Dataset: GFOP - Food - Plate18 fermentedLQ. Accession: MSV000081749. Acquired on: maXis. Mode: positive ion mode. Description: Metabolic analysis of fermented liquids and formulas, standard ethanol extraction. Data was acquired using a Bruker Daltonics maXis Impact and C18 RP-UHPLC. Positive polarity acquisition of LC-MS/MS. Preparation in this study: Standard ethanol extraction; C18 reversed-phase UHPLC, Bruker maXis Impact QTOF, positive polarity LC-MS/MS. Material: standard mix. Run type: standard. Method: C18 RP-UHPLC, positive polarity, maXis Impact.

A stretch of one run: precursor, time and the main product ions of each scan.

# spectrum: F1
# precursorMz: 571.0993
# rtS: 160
Peak m/z | norm. int. [%]
301.073 | 100
293.015 | 18
302.074 | 14
303.072 | 5
297.238 | 4
311.030 | 3
146.069 | 2
226.024 | 2
227.031 | 2
$$$$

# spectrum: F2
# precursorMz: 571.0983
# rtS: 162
Peak m/z | norm. int. [%]
301.073 | 100
293.012 | 17
302.074 | 17
303.071 | 5
295.010 | 3
226.026 | 3
311.025 | 3
319.086 | 1
$$$$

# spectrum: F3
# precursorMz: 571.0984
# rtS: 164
Peak m/z | norm. int. [%]
301.073 | 100
302.076 | 16
293.014 | 16
303.072 | 5
319.086 | 3
226.026 | 2
295.012 | 2
294.017 | 1
146.068 | 1
$$$$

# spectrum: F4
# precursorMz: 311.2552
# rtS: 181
Peak m/z | norm. int. [%]
238.086 | 100
239.089 | 23
282.076 | 19
210.093 | 15
210.056 | 13
283.080 | 9
211.057 | 5
182.061 | 5
$$$$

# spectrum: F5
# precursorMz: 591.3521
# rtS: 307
Peak m/z | norm. int. [%]
278.191 | 100
279.193 | 25
233.133 | 16
234.135 | 4
331.217 | 4
117.071 | 3
191.085 | 2
105.070 | 1
350.095 | 1
280.197 | 1
$$$$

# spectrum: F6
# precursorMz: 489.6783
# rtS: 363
Peak m/z | norm. int. [%]
342.118 | 100
328.102 | 47
333.113 | 30
268.097 | 25
314.086 | 23
343.120 | 11
319.098 | 10
489.679 | 8
388.107 | 8
329.105 | 5
$$$$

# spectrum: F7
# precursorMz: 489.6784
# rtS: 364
Peak m/z | norm. int. [%]
342.118 | 100
328.102 | 55
268.097 | 31
333.114 | 28
314.086 | 27
343.120 | 12
319.098 | 12
388.107 | 9
489.678 | 7
334.101 | 6
$$$$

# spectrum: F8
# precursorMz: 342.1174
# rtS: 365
Peak m/z | norm. int. [%]
268.098 | 100
334.097 | 20
276.089 | 19
328.103 | 16
316.089 | 15
269.101 | 14
212.108 | 14
314.090 | 13
342.119 | 13
294.096 | 10
$$$$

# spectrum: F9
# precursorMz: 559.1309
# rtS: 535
Peak m/z | norm. int. [%]
559.131 | 100
225.057 | 13
357.068 | 12
301.063 | 7
299.062 | 7
223.061 | 5
287.006 | 5
300.064 | 5
285.006 | 4
355.070 | 4
$$$$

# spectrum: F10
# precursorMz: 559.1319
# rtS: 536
Peak m/z | norm. int. [%]
559.132 | 100
357.068 | 13
301.060 | 12
223.063 | 11
225.053 | 9
299.063 | 8
356.070 | 7
287.009 | 7
227.044 | 5
300.064 | 5
$$$$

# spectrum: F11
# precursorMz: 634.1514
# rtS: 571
Peak m/z | norm. int. [%]
634.151 | 100
357.070 | 14
358.066 | 9
356.074 | 9
299.066 | 7
223.059 | 6
301.059 | 6
225.059 | 5
300.069 | 5
224.067 | 5
$$$$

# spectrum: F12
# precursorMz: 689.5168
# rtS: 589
Peak m/z | norm. int. [%]
689.518 | 100
$$$$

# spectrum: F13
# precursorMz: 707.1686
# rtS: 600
Peak m/z | norm. int. [%]
707.169 | 100
357.068 | 13
355.070 | 11
356.070 | 9
223.063 | 7
301.059 | 6
299.063 | 6
361.027 | 5
359.031 | 5
300.062 | 5
$$$$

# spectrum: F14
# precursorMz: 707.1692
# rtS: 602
Peak m/z | norm. int. [%]
707.169 | 100
357.068 | 18
355.069 | 9
299.060 | 8
356.069 | 7
359.030 | 6
225.055 | 6
223.062 | 6
361.030 | 6
285.003 | 5
$$$$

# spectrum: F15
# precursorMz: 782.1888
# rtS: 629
Peak m/z | norm. int. [%]
782.189 | 100
357.068 | 18
356.069 | 12
355.070 | 11
358.068 | 9
301.062 | 8
299.063 | 7
361.025 | 6
373.101 | 6
300.063 | 6
$$$$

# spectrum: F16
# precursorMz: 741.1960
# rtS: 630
Peak m/z | norm. int. [%]
299.063 | 100
359.029 | 67
167.055 | 43
239.094 | 42
300.063 | 34
225.043 | 33
149.043 | 28
355.072 | 25
415.039 | 22
360.031 | 20
$$$$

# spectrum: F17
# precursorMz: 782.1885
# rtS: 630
Peak m/z | norm. int. [%]
782.188 | 100
357.070 | 15
301.058 | 14
355.071 | 13
356.074 | 10
361.028 | 9
359.026 | 8
299.058 | 7
300.065 | 6
360.026 | 6
$$$$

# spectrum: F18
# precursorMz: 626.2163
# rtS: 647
Peak m/z | norm. int. [%]
623.033 | 100
624.034 | 30
541.011 | 10
622.029 | 7
559.023 | 5
540.004 | 4
478.991 | 4
542.008 | 3
477.002 | 3
456.986 | 3
$$$$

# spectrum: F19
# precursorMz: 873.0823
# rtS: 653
Peak m/z | norm. int. [%]
873.075 | 100
649.418 | 5
707.449 | 5
87.043 | 4
475.289 | 4
870.601 | 4
190.901 | 4
417.251 | 4
237.075 | 3
$$$$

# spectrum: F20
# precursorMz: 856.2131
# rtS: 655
Peak m/z | norm. int. [%]
856.208 | 100
357.068 | 41
355.072 | 39
356.069 | 32
299.062 | 20
373.097 | 17
358.068 | 17
301.060 | 16
360.030 | 15
361.025 | 14
$$$$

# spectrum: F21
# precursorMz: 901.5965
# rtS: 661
Peak m/z | norm. int. [%]
901.597 | 100
649.412 | 6
307.263 | 5
899.631 | 5
707.456 | 4
881.562 | 4
475.284 | 4
899.100 | 4
417.254 | 3
823.534 | 3
$$$$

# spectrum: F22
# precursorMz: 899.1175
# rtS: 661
Peak m/z | norm. int. [%]
649.417 | 100
707.453 | 85
307.260 | 80
87.045 | 80
533.328 | 79
899.126 | 69
475.297 | 68
765.499 | 59
190.903 | 58
417.242 | 56
$$$$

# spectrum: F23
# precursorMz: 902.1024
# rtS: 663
Peak m/z | norm. int. [%]
902.100 | 100
533.332 | 7
307.264 | 6
899.622 | 5
900.137 | 5
707.457 | 4
475.280 | 4
649.417 | 4
765.501 | 4
766.504 | 3
$$$$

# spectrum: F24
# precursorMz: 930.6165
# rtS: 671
Peak m/z | norm. int. [%]
930.622 | 100
475.280 | 7
200.121 | 7
928.131 | 6
425.217 | 6
307.262 | 5
258.160 | 5
927.633 | 4
928.255 | 4
649.421 | 4
$$$$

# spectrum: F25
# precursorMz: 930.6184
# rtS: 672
Peak m/z | norm. int. [%]
930.617 | 100
928.141 | 6
425.219 | 4
928.643 | 4
765.488 | 4
649.414 | 4
823.563 | 3
475.295 | 3
591.376 | 3
87.043 | 3
$$$$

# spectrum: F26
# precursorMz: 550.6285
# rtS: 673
Peak m/z | norm. int. [%]
550.630 | 100
$$$$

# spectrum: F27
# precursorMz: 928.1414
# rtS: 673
Peak m/z | norm. int. [%]
475.284 | 100
928.144 | 96
649.412 | 70
591.374 | 66
99.080 | 63
425.220 | 62
765.493 | 62
707.465 | 61
200.123 | 56
87.045 | 53
$$$$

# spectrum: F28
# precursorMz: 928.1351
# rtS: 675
Peak m/z | norm. int. [%]
157.125 | 100
307.266 | 93
649.416 | 91
765.503 | 72
824.555 | 68
534.323 | 63
87.044 | 56
417.244 | 56
425.208 | 56
$$$$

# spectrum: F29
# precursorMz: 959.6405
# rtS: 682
Peak m/z | norm. int. [%]
959.639 | 100
533.324 | 6
957.653 | 6
707.454 | 5
87.044 | 5
823.532 | 5
307.266 | 4
881.585 | 4
475.292 | 4
417.257 | 3
$$$$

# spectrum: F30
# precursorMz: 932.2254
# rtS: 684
Peak m/z | norm. int. [%]
930.224 | 100
929.226 | 83
932.223 | 58
356.071 | 9
930.613 | 9
357.067 | 9
355.070 | 7
301.059 | 6
373.101 | 4
431.090 | 4
$$$$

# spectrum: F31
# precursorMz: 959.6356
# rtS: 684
Peak m/z | norm. int. [%]
959.643 | 100
707.445 | 7
957.658 | 7
765.490 | 5
200.118 | 4
475.283 | 4
649.420 | 3
157.122 | 3
307.269 | 3
591.370 | 3
$$$$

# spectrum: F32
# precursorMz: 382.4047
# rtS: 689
Peak m/z | norm. int. [%]
382.405 | 100
74.060 | 7
340.384 | 4
$$$$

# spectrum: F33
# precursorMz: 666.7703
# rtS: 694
Peak m/z | norm. int. [%]
666.772 | 100
651.434 | 11
359.203 | 7
439.210 | 7
452.287 | 7
311.295 | 7
$$$$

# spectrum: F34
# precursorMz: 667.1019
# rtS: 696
Peak m/z | norm. int. [%]
667.107 | 100
651.443 | 9
665.457 | 6
452.294 | 5
$$$$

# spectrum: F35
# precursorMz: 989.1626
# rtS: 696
Peak m/z | norm. int. [%]
989.160 | 100
986.679 | 9
307.260 | 8
765.503 | 6
99.080 | 5
475.287 | 5
986.175 | 5
157.124 | 5
707.453 | 4
987.179 | 4
$$$$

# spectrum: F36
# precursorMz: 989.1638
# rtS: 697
Peak m/z | norm. int. [%]
989.159 | 100
986.681 | 6
987.199 | 4
99.080 | 4
307.263 | 4
475.292 | 4
765.497 | 4
708.455 | 4
986.190 | 4
533.334 | 3
$$$$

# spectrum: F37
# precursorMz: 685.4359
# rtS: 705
Peak m/z | norm. int. [%]
685.436 | 100
$$$$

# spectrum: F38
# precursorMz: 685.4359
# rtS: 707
Peak m/z | norm. int. [%]
685.436 | 100
$$$$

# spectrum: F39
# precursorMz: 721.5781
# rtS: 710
Peak m/z | norm. int. [%]
685.435 | 100
721.576 | 34
397.273 | 31
686.441 | 12
398.277 | 9
607.384 | 8
551.330 | 8
663.455 | 6
399.274 | 5
347.294 | 5
$$$$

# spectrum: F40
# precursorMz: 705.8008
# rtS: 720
Peak m/z | norm. int. [%]
705.800 | 100
649.413 | 8
495.264 | 8
690.133 | 8
607.391 | 7
425.216 | 7
533.327 | 6
591.383 | 6
551.327 | 6
663.454 | 6
$$$$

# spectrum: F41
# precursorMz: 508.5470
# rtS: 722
Peak m/z | norm. int. [%]
508.545 | 100
284.296 | 11
$$$$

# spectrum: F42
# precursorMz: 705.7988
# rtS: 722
Peak m/z | norm. int. [%]
705.798 | 100
607.396 | 12
551.333 | 9
690.467 | 9
539.342 | 8
394.247 | 7
495.274 | 5
283.266 | 5
690.807 | 5
417.251 | 4
$$$$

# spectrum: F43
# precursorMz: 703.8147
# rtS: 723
Peak m/z | norm. int. [%]
690.140 | 100
425.222 | 91
475.284 | 79
417.247 | 77
481.305 | 72
690.467 | 72
452.294 | 60
87.044 | 58
$$$$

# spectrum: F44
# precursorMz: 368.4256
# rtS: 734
Peak m/z | norm. int. [%]
368.426 | 100
165.079 | 6
135.003 | 5
$$$$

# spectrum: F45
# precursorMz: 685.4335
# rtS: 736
Peak m/z | norm. int. [%]
685.435 | 100
209.080 | 3
$$$$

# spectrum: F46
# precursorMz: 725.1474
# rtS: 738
Peak m/z | norm. int. [%]
685.436 | 100
725.145 | 86
686.442 | 50
687.440 | 7
394.741 | 6
423.261 | 6
709.470 | 5
453.293 | 5
649.422 | 5
$$$$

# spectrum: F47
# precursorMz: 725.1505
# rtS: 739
Peak m/z | norm. int. [%]
685.437 | 100
725.147 | 80
686.443 | 49
475.286 | 8
423.265 | 7
452.293 | 7
709.815 | 7
687.439 | 6
425.221 | 5
723.507 | 5
$$$$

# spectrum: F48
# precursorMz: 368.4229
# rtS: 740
Peak m/z | norm. int. [%]
368.424 | 100
324.326 | 9
$$$$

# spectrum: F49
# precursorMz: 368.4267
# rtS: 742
Peak m/z | norm. int. [%]
368.426 | 100
324.323 | 9
$$$$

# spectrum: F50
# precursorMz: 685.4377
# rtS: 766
Peak m/z | norm. int. [%]
685.438 | 100
425.212 | 4
$$$$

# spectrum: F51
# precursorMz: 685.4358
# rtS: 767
Peak m/z | norm. int. [%]
685.433 | 100
$$$$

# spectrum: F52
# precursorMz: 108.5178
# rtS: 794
Peak m/z | norm. int. [%]
57.938 | 100
106.015 | 94
97.010 | 65
101.950 | 43
88.005 | 40
102.955 | 27
99.949 | 24
90.948 | 23
$$$$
